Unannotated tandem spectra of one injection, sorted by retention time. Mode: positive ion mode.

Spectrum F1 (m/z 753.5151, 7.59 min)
102.976 2
109.917 2
163.110 2
196.016 2
231.767 2
238.257 2
248.252 2
365.364 2
376.259 57
377.262 100
378.265 61
593.600 2
670.415 2
674.548 2
736.452 2

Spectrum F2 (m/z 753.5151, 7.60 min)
376.300 60
377.279 100
378.260 60

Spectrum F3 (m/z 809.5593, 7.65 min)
208.033 6
370.356 4
371.338 7
376.669 8
397.331 5
417.240 4
433.229 23
434.345 100
482.459 4
496.241 4
531.387 17
561.180 4
603.670 11
623.156 4
640.213 4
653.810 14
655.748 4
683.179 6
713.346 4
722.170 5
723.634 6
725.455 4
728.355 7
737.423 5
749.500 14
765.260 4
766.127 13
767.876 4
772.359 4
773.530 7
778.746 11
779.655 9
791.583 26
792.604 7
800.739 5
809.566 17

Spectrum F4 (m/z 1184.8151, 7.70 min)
531.459 11
536.194 28
592.458 72
622.286 16
639.979 85
677.639 19
699.279 11
799.688 12
856.627 29
858.798 16
865.041 17
872.906 15
931.412 31
979.185 18
1037.931 52
1039.984 47
1085.998 61
1087.538 23
1098.466 51
1099.689 38
1101.001 31
1103.724 24
1125.427 20
1128.543 14
1143.274 100
1145.086 82
1149.779 35
1154.031 9
1155.674 69
1167.736 16

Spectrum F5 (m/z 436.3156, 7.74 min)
138.097 2
147.094 2
181.184 2
195.074 1
209.117 14
218.098 3
245.243 1
293.217 2
308.295 1
320.238 3
322.118 2
323.050 1
325.942 2
335.310 2
337.379 2
351.092 4
352.207 2
358.325 3
374.042 2
375.151 2
376.334 37
377.331 100
378.413 32
380.278 3
391.318 3
392.710 1
395.446 2
400.387 5
401.313 4
404.373 4
417.173 2
417.789 3
418.464 32
419.367 50
421.445 2
428.359 1

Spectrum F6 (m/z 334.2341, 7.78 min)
180.138 1
194.106 3
204.139 1
206.183 2
208.251 2
220.145 4
224.092 3
232.086 1
234.083 12
250.073 100
251.092 12
276.173 1
277.176 1
278.282 1
292.159 3
298.258 2
299.152 2
304.281 1
306.183 11
316.261 16
317.226 7

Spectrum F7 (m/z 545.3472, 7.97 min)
169.073 7
181.189 5
239.138 7
241.048 7
259.205 8
339.290 6
355.298 8
365.342 7
374.255 9
376.280 100
377.271 12
413.365 18
429.304 22
457.399 11
459.980 7
461.090 10
463.217 6
469.451 6
471.407 14
484.664 8
485.483 68
487.061 16
487.980 7
498.501 6
499.409 9
500.781 7
502.440 11
503.293 12
509.266 15
510.392 8
513.581 6
520.047 6
523.728 6
527.345 42
528.038 14
528.770 6

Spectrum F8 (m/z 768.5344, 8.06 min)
376.354 64
391.316 5
392.170 8
393.411 100
422.459 1
465.513 3
488.495 10
503.318 7
530.952 2
611.957 5
634.629 8
637.498 3
645.698 4
652.021 2
654.461 3
658.108 5
667.702 2
670.592 4
681.251 5
691.638 1
715.545 2
732.605 5
733.377 3
736.684 11
737.669 3
741.051 6
747.784 1
750.830 19
751.683 89

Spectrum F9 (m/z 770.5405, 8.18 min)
326.960 14
335.403 14
354.237 17
365.414 16
377.266 53
395.381 69
463.329 15
464.429 14
465.856 27
466.464 38
477.331 15
481.063 17
487.141 41
509.346 27
531.606 25
551.844 16
585.574 14
608.159 27
673.423 25
675.425 16
685.118 47
706.211 21
708.523 18
709.172 27
710.386 39
711.506 18
713.162 13
727.588 35
728.420 37
729.948 20
739.385 14
741.778 32
744.018 19
745.270 25
752.605 40
753.558 100

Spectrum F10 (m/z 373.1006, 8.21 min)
123.033 11
140.178 6
149.068 8
179.139 6
187.118 15
213.132 7
220.969 5
243.150 8
253.260 5
254.801 9
257.001 13
261.049 8
283.340 5
289.121 5
293.234 5
299.173 9
301.244 12
309.256 11
310.311 6
313.236 32
315.155 10
317.253 13
323.316 7
327.253 11
329.248 8
332.192 5
334.353 21
335.294 18
337.338 20
338.274 6
341.255 12
345.260 5
347.972 5
354.256 20
355.327 100
356.369 41

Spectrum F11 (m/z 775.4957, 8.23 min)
398.241 58
399.244 100
400.246 57

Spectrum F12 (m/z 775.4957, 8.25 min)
398.287 61
399.248 100
400.226 61

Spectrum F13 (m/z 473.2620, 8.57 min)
253.075 6
255.223 9
267.145 5
279.247 7
281.174 8
323.326 4
341.253 6
355.378 4
357.222 7
371.326 8
372.305 10
374.260 80
376.343 13
385.243 10
386.182 5
387.233 6
388.336 12
389.402 5
397.462 6
401.310 6
405.788 4
413.299 27
414.181 10
415.409 15
416.302 4
417.368 51
426.335 6
427.421 12
429.323 6
437.003 6
438.343 18
454.504 15
455.322 99
456.213 100
457.067 7
464.874 8

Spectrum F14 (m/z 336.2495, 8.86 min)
123.088 1
178.169 1
181.042 2
194.195 5
204.227 2
208.193 4
222.241 5
224.227 8
238.302 1
248.268 5
252.134 14
252.887 3
264.059 1
273.323 4
276.242 3
278.035 2
279.269 1
282.348 1
292.315 2
300.277 4
301.377 2
304.303 1
308.379 3
318.239 100
319.264 14

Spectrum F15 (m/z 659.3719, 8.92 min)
175.164 1
255.218 1
335.306 1
341.331 2
352.341 2
371.384 2
375.271 2
376.226 1
393.296 4
408.378 1
429.424 2
431.412 7
432.353 6
469.364 3
487.389 44
488.344 100
520.485 5
527.412 2
545.382 2
546.515 2
547.496 13
559.332 2
583.233 3
585.510 4
599.592 5
602.335 3
603.424 3
615.148 1
616.232 1
617.254 1
623.595 1
627.403 2
640.805 3
641.691 5
642.666 3
650.612 2

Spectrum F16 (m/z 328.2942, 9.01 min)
98.983 17
105.033 54
106.036 21
122.878 8
149.059 37
150.062 27
176.207 9
177.088 12
178.092 9
179.104 80
180.108 77
193.116 12
194.124 14
205.086 82
206.089 100
213.765 10
226.886 12
240.164 31
268.326 9
273.801 8
283.167 10
293.153 20
310.152 64
311.165 28
311.237 30

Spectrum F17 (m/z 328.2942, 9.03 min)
105.008 5
149.094 6
150.024 8
175.038 4
179.077 12
180.205 8
185.972 3
202.069 3
205.039 23
206.054 41
209.171 5
212.157 4
224.272 3
230.073 4
236.978 3
239.188 10
240.115 18
251.014 12
252.073 7
252.989 14
255.210 4
256.172 13
266.708 3
268.296 4
269.172 3
273.203 3
274.200 3
282.216 3
283.253 8
284.177 3
286.341 5
292.202 15
293.230 9
296.116 6
310.224 100
311.182 69

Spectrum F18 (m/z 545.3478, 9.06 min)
170.008 8
197.176 9
239.176 6
283.315 7
291.218 7
295.206 8
333.097 7
347.381 7
355.428 26
374.338 11
387.423 7
399.328 6
412.402 14
413.282 45
427.419 7
432.463 13
433.395 25
443.536 8
447.320 7
451.290 15
463.190 8
463.795 7
467.539 9
468.744 7
469.444 38
471.324 39
482.357 8
484.510 10
485.431 100
487.473 36
501.058 8
509.068 10
513.357 22
526.435 8
527.429 68
528.458 18

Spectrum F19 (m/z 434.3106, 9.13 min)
90.975 5
96.896 4
98.984 9
120.936 4
147.117 36
148.120 14
155.910 4
158.034 5
163.014 8
164.106 4
164.921 12
177.791 5
181.024 5
210.110 7
215.145 5
221.016 5
232.764 4
243.044 5
244.997 67
249.160 8
313.324 5
321.026 8
350.241 13
376.259 100
377.090 20
378.092 7
416.286 13
416.333 5

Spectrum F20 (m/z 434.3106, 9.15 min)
85.114 7
148.949 4
210.924 31
280.141 3
282.886 8
293.276 2
319.909 1
320.971 39
321.955 8
322.964 100
324.036 14
325.014 29
350.391 4
371.351 9
378.356 2

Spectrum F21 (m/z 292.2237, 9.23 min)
139.109 1
145.130 1
149.038 3
151.180 1
152.051 1
156.071 6
157.066 1
159.108 3
163.139 3
166.055 5
170.148 5
173.210 1
177.083 1
180.106 3
184.064 1
191.177 1
194.121 2
196.015 1
198.206 1
208.110 1
209.104 1
210.175 2
215.209 1
219.279 2
220.236 1
222.114 1
233.190 1
236.109 3
239.138 6
246.247 2
247.168 1
257.192 19
264.298 1
273.179 2
274.218 35
275.211 100

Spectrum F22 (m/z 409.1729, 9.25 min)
140.131 5
179.115 3
205.072 7
251.022 4
255.227 5
277.204 3
279.197 3
281.212 4
287.296 3
291.324 3
292.227 3
293.226 3
307.164 8
308.274 12
309.161 9
321.271 7
327.234 9
335.234 4
336.190 5
348.390 4
349.333 9
350.679 4
351.288 9
352.087 9
353.152 4
363.332 8
365.308 3
367.093 3
373.399 10
374.392 7
381.305 8
390.247 16
391.287 66
392.288 70
393.313 16
394.285 100

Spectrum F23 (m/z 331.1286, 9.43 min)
83.066 9
100.972 5
149.045 3
174.970 66
177.045 2
181.069 6
191.175 2
199.164 2
203.159 3
209.144 6
217.048 2
227.082 9
231.033 36
243.150 2
247.215 3
253.085 6
255.072 4
261.272 2
270.248 3
271.186 13
272.091 2
273.143 4
275.052 100
283.195 2
285.299 3
287.149 3
289.186 4
290.191 4
295.249 3
299.232 3
301.210 2
303.266 2
312.289 7
313.203 38
314.305 3
316.230 1

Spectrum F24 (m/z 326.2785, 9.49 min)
105.033 99
125.096 28
128.106 24
164.921 69
233.036 79
243.089 64
266.990 100
290.211 34
292.926 28
294.149 76
296.675 25
301.909 24
308.262 40
309.176 25
309.198 30

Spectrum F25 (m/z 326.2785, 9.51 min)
105.033 4
123.084 3
124.077 3
127.095 5
129.124 3
137.027 3
149.047 8
167.098 4
175.011 3
181.213 3
184.106 3
204.958 24
207.184 7
209.041 3
222.208 3
228.161 4
242.134 3
243.059 3
249.084 54
250.905 27
252.241 5
253.225 6
254.245 17
255.218 8
266.148 11
267.069 6
268.224 8
280.287 6
281.209 7
284.229 3
290.211 11
291.181 12
294.233 13
298.254 7
308.291 100
309.158 71

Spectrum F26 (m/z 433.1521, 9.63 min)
147.105 2
159.078 3
187.152 2
193.064 2
205.100 1
213.188 1
215.154 12
223.072 9
226.996 2
244.988 14
271.291 2
279.134 28
321.075 38
323.064 2
335.212 14
375.311 2
376.329 5
377.186 100
378.054 1
387.226 4
388.297 4
414.375 2
415.329 5
416.361 3

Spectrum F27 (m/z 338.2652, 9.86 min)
109.046 3
152.122 7
156.134 3
177.097 3
181.057 3
194.187 3
206.175 4
209.184 3
215.186 3
223.058 2
225.114 3
226.106 7
238.178 3
239.239 6
246.242 3
252.285 4
253.159 5
254.218 5
265.257 6
266.188 2
268.170 6
269.144 16
275.219 3
276.268 4
279.199 5
280.252 13
282.218 3
283.223 2
292.153 5
296.220 10
303.243 22
306.270 3
309.761 6
315.262 4
320.245 100
321.355 36

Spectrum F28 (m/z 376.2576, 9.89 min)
209.104 11
263.120 3
275.204 6
291.152 4
292.256 9
293.188 100
302.210 46
319.177 61
320.140 93
357.296 6
358.290 68
359.333 9

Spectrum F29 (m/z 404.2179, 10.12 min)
100.112 27
116.837 19
121.985 19
129.070 23
222.919 20
233.117 100
244.137 17
278.149 21
318.204 69
320.194 29
349.057 34
376.254 30
379.159 23
380.364 23
386.271 100

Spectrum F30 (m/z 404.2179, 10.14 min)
154.192 9
187.241 4
205.071 5
221.226 5
222.163 6
223.140 6
233.085 19
278.257 5
284.314 6
285.192 11
286.222 7
292.145 7
302.262 14
306.293 7
318.233 21
319.324 7
320.289 15
326.208 13
330.221 7
332.203 25
341.399 16
344.393 6
345.281 9
346.234 5
347.423 8
359.258 6
360.215 6
361.378 8
362.296 5
367.441 6
368.328 8
369.405 10
376.355 25
386.290 100
387.351 32
394.786 5

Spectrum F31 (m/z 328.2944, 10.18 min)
91.054 7
92.057 3
98.984 4
104.899 1
105.033 33
106.036 12
149.060 2
150.062 2
167.084 2
168.089 2
171.044 13
172.047 14
177.055 4
178.057 3
205.086 39
206.089 66
207.118 2
208.120 3
226.885 5
231.783 2
232.084 3
249.090 35
250.094 100
256.198 2
274.206 3
282.101 6
292.223 6
310.152 64
311.236 3
316.986 2

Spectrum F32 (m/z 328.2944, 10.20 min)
104.956 7
105.992 2
130.041 1
139.124 1
159.065 1
170.168 3
175.085 3
205.086 23
206.068 35
207.126 3
208.107 7
209.102 3
222.116 2
228.162 2
231.066 1
249.170 7
250.118 24
251.065 6
252.011 6
252.981 7
255.233 3
256.199 6
257.088 2
268.227 4
269.331 1
270.186 3
271.057 1
272.810 3
275.230 2
282.239 5
283.180 1
292.341 14
293.253 4
297.226 2
310.178 100
311.254 26

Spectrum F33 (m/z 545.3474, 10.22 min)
170.061 9
255.222 9
295.232 13
297.297 17
341.299 10
351.256 12
377.245 11
397.202 9
405.428 11
410.125 10
411.142 25
417.788 14
429.248 9
444.466 9
445.353 10
446.431 18
457.399 19
459.141 12
460.217 19
461.335 10
468.130 8
469.464 67
471.290 13
485.319 71
487.400 48
488.312 15
499.471 12
503.367 11
509.463 21
510.550 15
519.213 9
521.963 10
526.692 10
527.491 100
528.302 58
537.273 12

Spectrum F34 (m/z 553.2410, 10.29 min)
195.083 6
244.121 4
292.205 6
321.219 4
337.294 4
350.218 4
363.202 3
381.278 6
382.236 4
392.266 4
394.378 6
403.209 4
407.383 5
423.325 8
435.309 4
452.006 7
453.710 5
455.056 6
465.274 7
468.011 5
469.386 4
472.399 5
477.372 17
493.351 21
495.267 100
496.374 6
497.205 4
504.528 4
505.566 10
506.441 4
508.413 5
518.114 7
521.393 4
534.682 17
535.473 57
536.285 20

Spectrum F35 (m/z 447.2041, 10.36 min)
95.025 1
161.072 1
165.031 8
241.062 3
297.124 6
315.230 1
318.241 1
332.257 1
335.081 1
353.187 46
391.143 24
395.292 1
412.320 1
413.305 3
430.332 2
447.205 100

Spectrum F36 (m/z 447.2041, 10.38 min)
85.042 2
141.029 5
241.181 1
289.122 6
297.255 5
307.283 2
335.099 3
345.322 1
349.391 4
353.248 69
354.180 3
391.199 100
392.186 4
412.411 2
413.467 2
429.299 6
430.387 33
431.147 5

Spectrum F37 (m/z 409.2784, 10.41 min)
101.854 3
101.985 3
107.085 4
110.865 3
118.910 3
128.954 4
137.095 4
149.059 9
162.202 3
177.854 4
194.807 4
197.210 3
297.184 3
320.715 3
341.758 3
349.225 3
356.294 4
357.280 5
363.260 5
374.304 7
390.350 4
391.173 3
391.259 5
392.315 4
409.273 100

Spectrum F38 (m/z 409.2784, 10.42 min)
149.132 3
161.092 3
187.093 3
201.237 3
209.140 5
229.227 3
235.125 3
243.125 3
249.203 3
256.282 3
303.290 4
307.288 4
309.248 5
310.198 3
311.319 6
319.240 3
320.209 3
321.330 13
322.269 5
323.208 3
327.170 4
335.385 4
337.249 3
339.341 4
349.300 26
350.786 3
357.429 3
363.352 12
367.257 6
373.374 6
374.459 12
378.425 3
381.399 6
391.328 100
392.323 35
401.164 7

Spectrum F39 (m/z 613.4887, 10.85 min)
199.189 8
292.283 12
307.276 10
318.251 100
332.901 9
353.099 8
356.091 23
357.074 10
358.184 10
362.305 10
377.345 18
383.211 9
397.383 11
428.514 9
458.518 24
459.537 30
460.519 28
474.520 19
501.454 12
502.614 25
528.624 28
537.568 14
540.563 19
542.762 12
553.444 52
555.415 22
556.492 9
569.380 17
578.669 9
581.381 15
595.527 83
596.498 66
597.535 54
598.626 54
599.561 10
604.924 23

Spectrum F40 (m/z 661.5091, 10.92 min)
410.386 1
474.473 17
522.466 100
531.556 1
549.572 7
587.486 6
614.691 2
643.579 60
644.310 3

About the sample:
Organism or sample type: Homo sapiens
Mass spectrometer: LTQ Orbitrap Velos
Material: Calu-3 2B4 cells
Time: 18 hours
Treatment: MERS-CoV delta35 mutant infection
Method: lipidomics, positive mode
Study: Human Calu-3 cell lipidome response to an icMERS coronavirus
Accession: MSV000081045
